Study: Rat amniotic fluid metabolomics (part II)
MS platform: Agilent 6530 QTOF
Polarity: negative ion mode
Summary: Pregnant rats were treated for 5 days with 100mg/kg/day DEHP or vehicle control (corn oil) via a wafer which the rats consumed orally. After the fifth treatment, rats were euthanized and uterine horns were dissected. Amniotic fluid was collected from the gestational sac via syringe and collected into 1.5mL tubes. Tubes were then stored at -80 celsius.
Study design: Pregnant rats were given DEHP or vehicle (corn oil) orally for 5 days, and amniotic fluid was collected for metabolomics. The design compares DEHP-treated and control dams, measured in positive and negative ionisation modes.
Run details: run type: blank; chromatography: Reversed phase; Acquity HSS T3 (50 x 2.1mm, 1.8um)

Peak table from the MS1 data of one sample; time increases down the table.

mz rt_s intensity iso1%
429.091 444 1.7e3 -
413.122 445 6.3e3 22
403.093 445 2.1e3 25
429.086 445 1.8e3 -
435.103 445 1.8e3 -
184.097 446 1.5e3 -
151.040 447 6.2e3 10
165.033 448 6.2e3 -
164.035 448 2.3e3 -
229.017 451 6.2e3 12
164.927 451 4.4e3 -
102.957 451 3.0e3 -
275.103 451 1.4e3 -
180.973 453 3.0e3 -
146.983 455 1.4e3 -
248.966 457 1.9e3 -
181.018 458 1.6e3 -
144.045 458 4.7e3 -
376.218 460 1.8e3 -
166.924 461 1.6e3 -
374.222 462 5.1e3 27
206.081 463 2.5e3 -
209.049 463 2.4e3 -
186.113 463 2.0e3 -
583.273 464 4.8e3 32
211.060 465 1.4e3 -
666.357 466 2.3e3 33
165.063 468 1.7e3 -
248.964 470 1.7e3 -
383.192 471 1.8e3 -
130.963 472 1.5e3 -
310.931 473 2.1e3 -
232.916 473 1.5e3 -
345.151 476 3.1e3 24
245.093 476 2.3e3 17
277.156 477 9.7e3 19
167.035 479 2.2e3 -
283.028 479 3.0e3 20
232.914 480 1.8e3 -
178.973 483 1.6e3 -
248.961 484 1.7e3 -
255.134 485 2.4e3 -
299.043 490 3.0e3 -
249.037 490 1.8e3 -
245.048 490 2.3e3 -
266.982 492 3.1e3 -
256.955 492 1.7e3 -
93.035 492 1.7e3 -
201.112 493 2.1e3 -
202.109 493 2.4e3 20
272.999 493 1.7e3 -
194.983 494 7.1e3 -
196.981 494 2.4e3 -
195.062 495 1.7e3 -
173.081 496 8.4e3 11
341.073 496 3.4e3 19
134.865 496 2.0e3 -
232.915 497 1.6e3 -
558.766 500 4.4e3 58
229.017 500 2.5e3 -
350.151 500 1.7e3 -
576.753 501 4.6e3 57
584.736 501 2.1e3 55
157.012 501 2.1e3 -
567.759 501 2.8e3 -
178.976 501 1.6e3 -
230.956 501 1.5e3 -
245.037 502 3.2e3 -
171.066 502 1.8e3 -
174.055 504 6.4e3 -
130.068 504 2.3e3 -
242.043 504 2.2e3 -
310.031 505 1.6e3 -
201.023 505 1.0e4 -
175.054 506 2.3e3 -
243.077 507 1.5e3 -
471.080 508 3.2e3 -
549.096 508 1.6e3 -
611.068 508 1.5e3 40
482.112 508 2.4e3 -
479.108 508 1.4e3 -
544.083 508 1.4e3 -
782.248 509 3.2e3 -
441.123 509 2.1e3 -
844.218 509 2.0e3 -
776.231 509 4.5e3 -
415.127 509 2.5e3 -
435.166 510 2.7e3 28
283.134 510 2.5e3 21
710.247 510 1.9e3 73
239.144 511 5.8e3 28
391.139 511 5.3e3 25
816.140 511 5.2e3 49
443.109 511 2.6e3 28
445.063 511 2.5e3 -
505.977 511 2.4e3 32
143.086 511 2.3e3 15
755.247 511 1.8e3 38
347.306 511 1.6e3 -
894.311 511 4.1e3 94
831.226 511 2.6e3 63
775.228 512 1.0e4 -
781.242 513 7.7e3 42
843.217 513 4.0e3 -
771.216 513 2.6e3 45
465.069 513 2.1e3 -
481.110 514 8.5e3 -
465.064 514 2.2e3 -
543.080 514 5.2e3 27
471.079 514 3.6e3 26
549.096 514 1.8e3 20
611.066 515 1.6e3 33
294.056 516 9.7e3 -
204.066 516 4.1e3 -
630.320 517 1.6e3 63
335.090 517 3.3e3 22
452.060 517 3.2e3 -
229.017 518 1.5e3 -
137.024 519 3.2e3 -
427.218 519 1.5e3 23
130.962 519 1.4e3 -
185.081 520 1.9e3 -
178.976 521 1.6e3 -
217.107 522 1.8e3 -
166.924 522 1.5e3 -
143.071 522 1.4e3 -
236.093 523 4.7e3 18
369.082 524 1.5e3 -
449.216 525 2.6e3 -
275.103 525 1.6e3 -
244.041 528 1.7e3 -
313.036 529 4.5e3 -
223.006 529 2.4e3 -
303.008 531 1.6e3 -
178.976 532 2.1e3 -
405.108 535 7.1e3 21
483.124 535 6.0e3 27
477.108 535 5.8e3 28
717.289 535 4.5e3 51
545.095 535 2.8e3 28
473.096 535 2.8e3 23
429.159 535 2.7e3 34
785.274 536 1.9e3 50
381.078 536 2.3e3 -
304.912 539 1.4e3 -
907.447 541 1.4e3 65
244.040 543 1.6e3 -
429.156 544 1.7e3 -
371.107 545 5.5e3 24
439.160 548 2.4e3 -
741.378 552 7.3e3 37
763.362 552 1.5e3 50
785.808 553 2.0e3 74
777.826 553 7.9e3 61
788.817 553 1.9e3 78
381.077 554 1.4e3 24
495.223 555 1.7e3 37
710.393 559 3.4e3 74
231.077 559 1.4e3 -
197.081 560 7.9e3 18
710.389 560 3.4e3 74
459.151 560 1.5e3 -
471.242 562 1.5e3 22
295.028 563 7.6e3 17
959.495 564 3.8e3 55
345.134 564 1.8e3 25
178.974 566 1.9e3 -
130.067 567 2.5e3 -
493.242 568 3.4e3 27
248.961 569 2.0e3 -
731.318 571 6.6e3 72
742.311 571 1.9e3 61
232.916 572 1.7e3 -
259.024 574 1.5e3 -
144.102 574 1.4e3 -
381.076 575 4.2e3 21
189.112 576 1.5e3 -
155.070 577 2.7e3 -
918.449 578 1.8e3 56
243.033 580 6.8e3 -
871.863 580 4.5e3 92
379.161 581 3.2e3 20
215.027 588 1.7e3 -
161.026 595 4.4e3 -
323.075 596 8.4e3 20
277.070 596 3.2e3 -
313.046 596 3.1e3 22
339.040 596 3.2e3 -
345.056 596 2.5e3 -
211.097 596 2.1e3 -
407.027 597 1.5e3 -
487.306 599 7.1e3 28
189.113 600 2.8e3 -
230.956 603 1.9e3 -
178.975 603 2.0e3 -
157.012 603 1.7e3 -
615.307 604 1.0e4 70
633.295 604 7.8e3 71
641.277 604 2.9e3 67
638.309 604 1.9e3 64
